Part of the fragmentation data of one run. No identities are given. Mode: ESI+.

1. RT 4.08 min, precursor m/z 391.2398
99.0442 500
111.0832 479
136.0516 437
149.0195 541
153.0905 520
163.1089 468
171.1019 505
175.1084 427
213.1132 640
227.1277 458
231.1212 999
245.1400 791
262.1161 536
389.1866 734

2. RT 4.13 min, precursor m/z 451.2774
68.0656 116
107.0853 126
251.1256 232
333.2018 124
335.1805 999
336.1862 280
349.1972 186
377.1883 267
393.2294 247
415.2416 109
433.2533 416
434.2644 156
448.2966 128
449.2500 347

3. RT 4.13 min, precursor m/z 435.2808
181.0465 583
188.1126 402
189.0630 389
251.1287 483
277.0670 396
294.1512 516
335.1826 758
336.1861 443
344.1917 402
414.3130 389
417.2275 422
417.2617 570
433.2212 999
433.2390 577

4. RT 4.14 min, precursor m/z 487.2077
107.0497 199
133.0647 118
146.0363 195
147.0435 140
147.0816 98
153.0546 218
163.0386 119
177.0547 402
178.0620 402
179.0684 125
191.0703 80
271.0972 90
325.1426 999
326.1477 273

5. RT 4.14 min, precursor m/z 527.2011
78.0493 218
105.0698 212
151.0730 250
165.1219 278
168.0762 313
223.1015 291
225.1062 237
347.1224 525
364.1254 970
365.1353 999
366.1314 303
367.1348 345
525.2472 354
525.3059 262

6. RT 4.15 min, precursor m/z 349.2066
84.8938 576
91.8581 533
109.0659 483
119.0863 737
125.0933 500
128.0824 483
136.0852 483
150.0701 491
175.1487 542
179.0947 500
182.1575 516
293.1715 576
297.1843 661
347.1815 999

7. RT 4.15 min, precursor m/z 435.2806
119.0841 283
159.1154 400
181.0466 370
217.0903 292
221.0845 283
235.0964 341
263.0617 478
335.1803 380
336.1852 302
377.2256 302
391.2502 424
417.2508 638
433.2196 497
433.2537 999

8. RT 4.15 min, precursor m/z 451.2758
97.0998 185
120.0823 197
203.0826 182
213.0812 182
251.1252 359
309.1696 547
335.1846 978
336.1859 377
337.1925 212
393.2219 398
433.2527 796
434.2567 332
435.2678 290
449.2519 999

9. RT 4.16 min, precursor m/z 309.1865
94.0708 361
107.0523 354
110.0398 419
131.0890 348
133.0655 503
165.0555 342
165.0927 348
169.0936 348
178.1459 354
203.0925 348
207.0995 361
213.0716 361
231.0949 406
307.1906 999

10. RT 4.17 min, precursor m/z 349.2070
65.0305 662
119.0863 937
147.9872 612
148.0745 650
160.0759 612
167.0686 712
169.0987 650
176.1449 637
187.1512 999
195.0349 674
219.0638 637
270.1564 712
313.1843 699
347.1817 724

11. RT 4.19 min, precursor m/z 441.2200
95.0855 262
96.8746 234
105.0658 255
109.1031 231
137.9218 217
197.0819 297
211.0950 294
245.1386 419
253.1122 311
261.1087 999
262.1167 451
267.1205 618
314.1579 294
369.1564 402

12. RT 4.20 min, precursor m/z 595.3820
119.0820 135
121.0632 187
177.0885 158
221.1142 144
261.1107 167
309.1022 112
309.1772 999
357.1686 105
379.2070 107
479.2545 209
533.3237 112
535.3325 136
591.3078 129
593.3292 218

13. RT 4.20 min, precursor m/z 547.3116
109.0616 55
205.0840 40
261.1098 229
262.1135 69
280.1676 36
307.1525 57
307.1858 36
309.1784 999
310.1823 109
311.2507 34
317.1678 43
337.1450 36
533.3069 40
545.2698 46

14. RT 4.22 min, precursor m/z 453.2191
109.1031 150
119.0820 112
140.0741 110
159.0803 136
209.0773 214
231.0617 107
251.1349 160
265.1016 212
269.0821 140
291.1573 184
433.2569 537
435.2668 114
450.2493 236
451.2669 999

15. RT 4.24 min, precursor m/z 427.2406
105.0693 320
105.0875 271
123.0805 348
123.1040 279
151.1097 235
205.0840 263
211.0943 704
217.1401 340
227.1278 999
245.1440 445
267.1184 611
305.2500 275
353.1818 239
425.2490 275

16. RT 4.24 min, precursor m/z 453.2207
109.0663 128
151.0730 132
165.0912 124
167.0748 132
209.0506 116
209.0760 223
215.0500 128
333.2071 144
336.2047 118
377.7986 118
411.2467 118
433.2568 243
434.2583 174
451.2647 999

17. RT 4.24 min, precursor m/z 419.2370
97.1003 377
107.0849 232
111.0810 257
125.0982 313
157.0855 402
162.1001 191
171.0999 823
207.0651 193
213.1117 953
227.1294 999
231.1212 276
239.0647 201
261.1124 288
419.2409 485

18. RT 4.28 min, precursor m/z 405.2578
97.1011 291
105.0720 189
107.0846 426
111.0895 198
125.0981 733
153.0906 423
171.1033 999
172.1037 180
217.1434 821
227.1274 974
245.1356 319
247.1457 180
369.2243 360
387.2353 519

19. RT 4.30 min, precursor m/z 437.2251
133.0677 299
161.0945 249
171.1034 199
197.1203 193
213.0539 202
225.1165 190
229.0526 202
303.1305 196
305.1732 218
365.1861 199
377.2284 243
417.2244 373
434.2681 252
435.2686 999

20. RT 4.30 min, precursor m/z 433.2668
105.0692 999
107.0954 578
121.0626 636
133.0287 607
159.1186 705
163.1143 686
191.1055 578
197.0896 823
209.0815 588
213.0510 656
227.1377 764
235.1206 588
431.1685 774
431.2322 627

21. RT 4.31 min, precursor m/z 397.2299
147.1163 426
161.0938 338
161.1266 352
163.1129 377
175.0383 999
191.1081 470
209.1142 323
245.1210 431
279.1629 348
327.0876 343
349.1628 416
381.2206 333
395.2100 764
395.2351 877

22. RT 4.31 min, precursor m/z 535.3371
187.0723 267
205.0638 279
227.1245 338
233.0760 237
262.2153 276
310.1742 276
327.1277 258
347.1828 249
363.1847 294
377.1927 279
421.2246 243
517.3181 332
518.3092 323
533.3114 999

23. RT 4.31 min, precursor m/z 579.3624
136.0759 404
253.1294 600
263.1275 379
267.1535 567
338.1615 404
363.2168 400
379.2047 428
393.2255 412
421.2226 347
439.2739 343
465.2745 392
563.2841 465
576.3115 465
577.3323 999

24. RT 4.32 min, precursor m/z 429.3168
100.1147 408
105.0749 143
126.0887 283
134.0612 118
143.1163 999
144.1148 180
151.0744 112
261.1074 141
261.2199 301
262.2203 170
301.1516 156
311.2061 517
312.2102 120
429.3139 341

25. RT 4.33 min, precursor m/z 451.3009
132.9668 258
147.0909 255
155.0907 269
176.1158 251
207.1050 299
210.1036 251
249.1437 490
267.1550 355
394.2898 284
407.3018 494
431.2318 255
433.2704 314
434.2619 314
449.2510 999

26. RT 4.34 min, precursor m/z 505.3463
133.0691 500
133.1003 349
135.0864 541
149.0947 343
150.9971 338
189.0903 343
225.0971 359
247.1345 359
267.1565 999
333.1791 359
445.2481 395
463.2859 349
489.2372 437
503.2935 885

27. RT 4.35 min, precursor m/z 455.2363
107.0895 182
125.0932 138
171.1024 350
211.0945 764
229.1279 147
245.1386 727
267.1211 999
268.1219 221
319.1206 171
437.2371 163
452.2745 140
453.2064 170
453.2398 240
453.2833 233

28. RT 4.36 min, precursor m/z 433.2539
97.1017 151
107.0859 155
117.0716 81
125.0972 379
135.0794 69
171.1014 729
172.1053 122
227.1288 999
228.1300 168
245.1378 940
246.1416 182
397.2206 151
415.2314 114
433.2559 118

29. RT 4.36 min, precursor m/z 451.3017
109.1009 180
125.0946 357
135.0815 236
143.1044 212
171.1019 438
171.1226 271
191.1038 187
211.0957 495
227.0605 362
227.1308 374
245.1409 332
267.1196 999
333.1699 187
449.2494 618

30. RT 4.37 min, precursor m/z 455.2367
105.0685 196
107.0829 147
125.0944 221
137.0589 152
147.1223 216
171.1019 302
211.0946 999
245.1391 644
267.1192 994
268.1206 186
272.1373 154
383.1630 198
407.1514 150
452.2800 216

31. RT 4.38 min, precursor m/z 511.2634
105.0677 500
133.1044 441
149.0909 505
151.0729 546
165.0937 569
179.0733 418
205.1209 447
267.1162 441
267.1369 796
281.1434 476
285.1388 482
321.1666 517
509.2429 999
509.2990 819

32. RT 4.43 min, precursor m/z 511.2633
107.0841 517
109.1025 507
149.0971 482
191.1024 392
263.0775 402
267.1196 678
268.1199 387
298.1755 402
305.1766 427
325.1644 572
441.2023 417
509.2646 437
509.2955 999
509.3077 417

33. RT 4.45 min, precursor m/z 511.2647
107.0838 529
133.0998 558
135.1186 358
167.1261 400
179.0749 388
203.1037 452
233.1580 482
267.1174 999
268.1139 458
406.2850 370
441.2133 452
508.2982 500
509.2236 447
509.3078 617

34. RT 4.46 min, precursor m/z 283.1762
50.9530 27
53.9454 27
71.0810 28
105.0686 72
107.0496 999
108.0528 115
117.0609 28
133.0657 54
141.0336 27
147.0784 132
155.0686 28
189.1260 42
207.1396 27
213.1355 30

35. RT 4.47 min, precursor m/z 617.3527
123.0786 483
173.1369 534
227.1293 999
237.1254 545
245.1364 449
259.1607 505
335.1795 483
349.1683 687
388.2012 528
597.3345 477
614.3416 602
615.2723 511
615.3178 926
615.4360 517

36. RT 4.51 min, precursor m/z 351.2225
107.0830 237
117.0690 160
129.0714 163
138.0641 157
157.1056 157
160.0908 172
191.0917 151
193.0805 160
206.8475 151
207.0678 148
234.1854 270
237.1558 160
348.2915 175
349.1999 999

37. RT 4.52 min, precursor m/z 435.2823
90.9948 151
123.1016 151
128.0643 149
135.0937 139
185.0946 141
199.0711 144
281.1043 141
282.1445 156
333.2053 270
346.2126 159
417.2629 245
418.3176 144
433.2188 295
433.2540 999

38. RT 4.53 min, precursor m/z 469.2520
105.0706 435
107.0481 999
107.0810 578
115.0533 469
147.1194 428
149.1068 517
163.1107 714
171.0988 510
176.0682 483
211.0969 809
226.0529 455
267.1223 775
423.1965 435
467.2213 802

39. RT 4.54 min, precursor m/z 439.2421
123.0862 529
129.0700 412
147.0784 999
153.0961 380
159.0759 593
181.0841 464
185.0975 380
215.1082 400
236.1035 400
261.1009 477
320.2157 374
376.1111 393
436.2746 806
437.2460 761

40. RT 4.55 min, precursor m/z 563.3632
151.0729 79
199.0975 79
251.1259 82
293.1344 76
319.1923 74
321.1885 75
335.1854 78
363.2173 80
401.2276 74
505.2731 81
507.3269 77
519.2557 76
561.3333 440
563.3632 999

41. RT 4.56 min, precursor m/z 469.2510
105.0677 492
156.0632 477
168.0962 817
170.0853 500
205.0554 454
245.1415 727
259.1702 454
285.1959 454
350.2441 462
351.1701 484
389.2304 583
451.1971 462
467.2195 999
467.2772 659

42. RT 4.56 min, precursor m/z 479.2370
50.9245 500
99.8665 459
119.0855 696
123.0824 459
147.1162 483
161.0560 614
162.0899 508
175.1091 737
177.0952 475
213.1353 467
227.1606 516
232.1191 500
367.2704 500
477.2740 999

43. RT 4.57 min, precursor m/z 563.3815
167.0736 250
173.0547 273
191.1081 228
245.1352 268
279.1561 259
290.2090 225
307.1482 322
349.1928 228
363.1985 302
403.2062 233
449.2235 228
545.3437 364
561.3032 427
561.3389 999

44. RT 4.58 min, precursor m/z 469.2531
107.0842 586
117.0713 526
125.0576 436
149.0985 421
161.1090 631
171.0890 466
189.0780 451
209.1198 421
219.1323 443
297.1807 443
423.1989 421
467.2289 999
467.2690 841
467.3103 436

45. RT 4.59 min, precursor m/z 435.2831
121.0648 236
148.0887 283
160.0632 215
188.0853 215
207.0678 211
261.1104 208
268.0748 208
289.6934 222
310.9638 208
335.1823 326
416.2581 211
417.2662 476
433.2193 444
433.2529 999

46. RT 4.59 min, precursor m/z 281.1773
115.0538 309
142.0721 306
152.0609 433
165.0685 393
178.0783 402
181.0631 374
183.0786 390
194.0740 340
195.0765 263
197.0569 439
199.0768 300
207.0823 275
211.0746 999
225.0909 447

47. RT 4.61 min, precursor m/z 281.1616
105.0348 211
107.0495 399
115.0550 296
116.0614 197
117.0697 287
128.0618 175
129.0695 251
152.0595 173
165.0690 204
183.0791 168
199.0755 214
211.0755 999
213.0909 260
225.0885 169

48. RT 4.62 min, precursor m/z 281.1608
105.0328 182
107.0488 565
115.0554 501
116.0614 186
117.0694 264
128.0622 178
129.0684 255
165.0694 257
178.0789 184
181.0636 171
197.0585 185
199.0752 221
211.0753 999
212.0785 195

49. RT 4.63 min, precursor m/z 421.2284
106.0299 136
112.9711 144
121.1020 150
137.0635 152
163.1396 142
179.1451 139
197.1008 144
197.1706 147
201.0259 150
233.1161 230
251.1243 206
259.1636 142
335.1829 211
419.2396 999

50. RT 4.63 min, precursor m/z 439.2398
107.0937 196
146.0821 196
175.1064 217
191.1495 217
195.0988 207
214.1816 210
245.1569 203
250.1766 207
251.1261 280
297.6882 210
322.3115 214
329.1701 235
436.2754 999
437.2746 256

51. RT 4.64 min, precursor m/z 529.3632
109.1036 685
136.0809 685
137.0938 864
139.0730 876
167.1084 741
227.1290 797
279.1562 786
305.1315 887
333.1707 775
455.2187 920
475.2576 965
511.3394 842
526.3027 999
527.3227 763

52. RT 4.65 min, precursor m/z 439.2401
133.1044 346
156.1052 365
163.0450 365
172.1689 383
176.1587 371
185.1351 358
211.1029 434
270.1201 352
320.1124 346
337.1299 346
361.0392 377
436.2722 716
437.2538 999
437.2720 817

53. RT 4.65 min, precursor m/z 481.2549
100.0752 61
123.0398 61
123.0855 92
152.1061 68
174.0501 63
191.0697 85
202.0988 65
261.1059 71
294.1851 57
295.1272 60
416.2418 71
466.2483 65
479.2624 106
481.2498 999

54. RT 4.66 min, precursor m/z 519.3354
149.0566 473
157.0807 560
231.1491 486
233.1170 669
251.1260 648
261.1094 547
333.1695 878
459.2526 540
461.2823 783
499.2712 493
501.2766 716
501.3130 790
502.3181 682
517.2909 999

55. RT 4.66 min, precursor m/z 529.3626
91.0528 643
95.0833 831
151.0767 762
151.1144 673
179.0679 722
189.1367 880
199.1497 653
203.0853 712
261.1084 692
377.2148 999
455.2183 792
511.3405 653
527.2526 673
527.2862 940

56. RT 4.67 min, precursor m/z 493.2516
149.0898 195
159.1154 260
249.1080 999
249.1442 220
250.1123 296
267.1125 180
267.1516 334
268.1204 200
293.1673 212
305.1336 974
306.1391 187
321.1684 172
431.2318 185
491.2750 402

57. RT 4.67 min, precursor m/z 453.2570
97.0625 299
105.0701 299
125.0961 431
135.1225 294
158.1193 294
163.1077 343
193.0760 416
209.1169 617
211.0950 382
263.9202 338
301.6816 294
302.1947 304
439.2331 309
451.2690 999

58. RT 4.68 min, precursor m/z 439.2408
93.0302 411
107.0831 525
116.0716 367
134.0675 424
153.9906 367
157.1032 367
211.0894 480
227.0706 405
246.1544 405
273.0796 373
420.2764 430
422.2898 500
436.2811 999
437.2579 759

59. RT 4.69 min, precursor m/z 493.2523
109.0656 324
119.0876 429
125.0946 320
157.1022 317
193.1194 303
245.1601 327
249.1088 999
250.1100 429
291.1516 485
305.1350 545
347.1940 324
490.2995 450
491.2605 468
491.2942 538

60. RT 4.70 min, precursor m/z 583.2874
125.0990 363
193.1195 433
205.0952 497
311.2115 413
335.1855 447
347.1882 398
373.1960 358
395.1711 482
396.1559 378
409.1872 999
465.2649 413
580.3414 403
581.3030 741
581.3561 860

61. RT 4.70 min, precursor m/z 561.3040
125.0956 999
213.1099 570
227.1279 994
292.2001 506
293.1826 561
355.1688 397
359.2269 379
369.1669 379
387.2025 662
401.2061 429
475.3023 411
503.2964 443
559.2927 693
559.3248 803

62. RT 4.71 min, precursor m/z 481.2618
125.0977 687
192.1103 699
195.0347 999
245.0574 737
245.1419 749
249.1085 836
267.1932 724
268.0879 699
281.1334 899
295.1875 774
305.1525 699
364.2697 737
463.2410 824
479.2598 812

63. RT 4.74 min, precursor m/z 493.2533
109.0968 395
133.1021 409
161.0964 281
161.1342 273
165.0911 427
167.0739 432
249.1141 999
250.1118 304
306.1537 323
306.8744 295
323.1583 313
356.2415 291
491.2601 427
491.2899 622

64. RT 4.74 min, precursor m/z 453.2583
115.0350 264
123.0779 281
153.0592 277
163.1127 515
177.0803 251
178.1404 285
185.1298 389
209.1142 350
223.1342 363
228.1236 359
309.1591 290
434.2724 498
450.2527 285
451.2673 999

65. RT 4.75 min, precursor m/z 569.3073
109.0631 350
123.0772 375
125.0954 303
133.0991 316
153.0903 324
199.0998 316
227.1272 641
291.1540 308
382.1749 278
423.1909 438
523.2539 278
566.3681 472
567.3217 999
567.3644 409

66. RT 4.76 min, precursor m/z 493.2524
105.0725 257
147.1175 306
161.9633 288
181.0586 293
207.1022 401
218.0581 284
230.1284 261
251.1622 401
271.1736 297
301.1430 369
332.2224 306
335.1885 324
491.2538 653
491.2888 999

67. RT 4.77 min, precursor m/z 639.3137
123.0796 526
197.0771 587
211.1067 708
267.1119 506
269.1340 688
369.2177 702
395.2348 628
423.2350 526
437.2154 830
451.1935 999
453.2248 540
579.3125 533
595.2964 526
637.3679 938

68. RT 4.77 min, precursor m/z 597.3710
99.0415 307
163.1075 356
169.1012 303
171.1034 303
209.0769 414
285.1320 377
318.1835 340
321.1665 410
353.2314 709
379.2110 327
415.2282 336
455.2231 340
595.2722 327
595.3373 999

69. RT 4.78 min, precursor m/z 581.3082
111.0810 271
164.1139 199
279.1546 218
309.1674 207
353.1804 357
393.2677 207
409.2291 236
437.2482 325
463.2712 384
521.2990 236
561.3414 223
578.3258 258
579.3061 287
579.3494 999

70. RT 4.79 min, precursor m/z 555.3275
92.0526 304
109.0636 369
125.0921 334
163.1118 356
173.1024 452
223.1287 313
227.1261 634
245.1340 373
293.2099 378
365.1865 434
367.2086 504
395.2150 387
553.2680 495
553.3333 999

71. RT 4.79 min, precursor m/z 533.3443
125.0926 808
149.1014 691
153.0896 644
184.0729 911
217.1319 664
227.1267 698
246.1388 657
263.1183 637
309.1465 958
335.1827 999
373.2192 979
517.3157 787
531.2962 808
531.3566 842

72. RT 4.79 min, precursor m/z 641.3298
105.0709 449
107.0863 520
125.0967 755
135.0839 474
171.1017 423
225.0784 479
227.1302 688
333.2008 449
439.2261 474
453.2104 556
638.3167 438
639.2920 928
639.3267 999
639.3746 703

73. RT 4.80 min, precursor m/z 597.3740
195.0792 362
197.0959 392
235.0906 350
241.1198 358
290.2116 341
363.2115 367
383.1951 371
409.2551 400
417.1731 337
423.1992 451
437.2483 379
579.3552 497
595.2961 586
595.3476 999

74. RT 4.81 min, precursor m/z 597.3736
135.0743 211
197.0775 317
211.0942 286
213.1150 319
227.1284 266
259.1164 274
351.2162 250
379.2077 303
409.1800 999
410.1858 259
423.1997 567
437.2206 271
579.3480 303
595.3397 864

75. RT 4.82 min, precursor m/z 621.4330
136.0458 244
227.1264 230
281.1432 250
295.1877 224
314.1421 224
351.2028 267
367.1981 216
413.2412 244
465.2461 253
503.2845 295
601.3466 233
618.3621 224
619.2809 366
619.3820 999

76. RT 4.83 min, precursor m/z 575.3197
125.0957 531
153.0913 204
157.0894 220
171.1010 684
199.0968 241
213.1114 396
227.1270 999
228.1295 238
369.1902 204
383.2086 200
387.1992 346
419.2452 329
539.2788 193
575.3176 280

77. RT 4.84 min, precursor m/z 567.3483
95.0881 182
107.0523 168
151.0706 179
182.1191 184
184.1223 171
195.1003 237
207.1367 220
339.1708 311
359.1942 173
449.2419 206
523.3500 441
524.3451 316
564.3547 264
565.3690 999

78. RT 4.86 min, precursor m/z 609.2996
187.1070 397
197.0825 303
209.0782 974
210.0809 310
213.1086 332
420.2115 332
421.1805 646
423.1968 689
435.1970 999
495.2542 306
566.3462 335
606.3380 325
607.2945 631
607.3661 534

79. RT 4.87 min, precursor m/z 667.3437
121.0683 306
153.0924 375
154.1240 322
161.0965 292
184.0748 516
227.1218 378
324.1925 292
339.1906 302
435.2197 286
663.4189 329
665.3176 437
665.3554 460
665.4086 348
667.3337 999

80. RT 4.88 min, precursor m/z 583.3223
105.0715 136
107.0901 173
125.0982 213
129.0882 142
157.0849 194
213.1142 190
227.1272 267
395.2019 999
396.2022 227
409.2182 476
410.2271 206
423.2007 482
437.2057 225
581.3319 335

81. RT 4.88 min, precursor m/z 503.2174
107.0474 603
163.0375 982
167.0702 723
168.0714 523
178.0777 455
179.0743 551
191.0770 489
192.0819 582
223.0732 685
235.0725 500
251.0689 644
265.1251 999
293.1156 909
501.2735 641

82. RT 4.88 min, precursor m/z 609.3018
153.0913 473
209.0812 390
211.0887 359
211.1427 434
253.1031 333
265.1377 342
267.1525 578
349.2018 478
421.1852 600
423.1912 819
435.1920 478
436.2918 342
606.2945 425
607.3406 999

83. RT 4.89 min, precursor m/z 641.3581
123.0790 433
149.0608 359
191.1119 376
203.1463 347
207.1166 330
225.1148 326
227.0558 351
227.1293 611
311.1800 388
393.2049 310
585.3207 384
623.3511 343
638.3362 314
639.3284 999

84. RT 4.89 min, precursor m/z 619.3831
125.0969 244
153.0913 200
161.0923 264
171.1015 229
189.0905 192
201.1107 190
227.1298 291
245.1377 247
317.1676 195
335.1825 205
379.1748 239
583.3448 215
617.3668 999
619.3809 553

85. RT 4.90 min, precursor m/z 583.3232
125.0960 261
149.0956 267
167.1089 243
171.1046 255
209.0790 287
227.1289 554
395.2006 999
399.1962 299
409.2222 645
423.1949 428
437.2138 366
483.2767 322
580.3466 308
581.3309 873

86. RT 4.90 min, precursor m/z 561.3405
107.0889 369
125.0959 577
171.1019 502
213.1110 354
227.1270 999
355.2101 425
374.2189 354
383.2093 444
387.2328 484
525.3047 350
543.3156 555
559.3215 844
559.3694 502
561.3369 810

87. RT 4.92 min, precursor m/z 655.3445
107.0874 252
171.1056 177
184.0725 198
211.0945 384
243.1685 175
395.2164 175
451.2506 254
456.2253 190
467.2202 271
494.2607 298
593.3292 184
610.3228 236
652.3657 999
653.3625 728

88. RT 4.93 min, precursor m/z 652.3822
211.0912 510
227.1247 329
237.1131 329
245.1593 376
261.1090 337
437.2175 369
451.2459 999
465.2379 347
494.2525 333
609.3223 326
633.3466 329
649.3461 395
649.4023 380
650.3755 333

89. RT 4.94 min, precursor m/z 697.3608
142.0864 459
211.0956 857
221.1204 491
227.1308 464
245.1353 448
371.1796 513
411.2015 497
415.2379 557
495.2747 999
509.2308 742
510.2392 644
538.2828 475
539.2871 661
695.4384 710

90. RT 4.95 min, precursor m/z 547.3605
97.1038 175
107.0858 200
125.0954 349
153.0905 282
171.1029 566
217.1410 284
227.1293 510
245.1366 219
279.1563 163
295.1851 229
305.1386 157
387.2377 347
545.3347 445
547.3524 999

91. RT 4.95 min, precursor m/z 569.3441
95.0492 356
125.0983 688
171.1026 774
211.0960 356
249.1073 348
293.2098 299
381.2187 729
383.2045 356
387.2343 344
409.2161 766
566.3760 422
567.2656 631
567.3160 721
567.3541 999

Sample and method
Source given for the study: LapTop
Instrument: maXis
Study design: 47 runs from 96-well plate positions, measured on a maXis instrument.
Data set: LapTop v2
Repository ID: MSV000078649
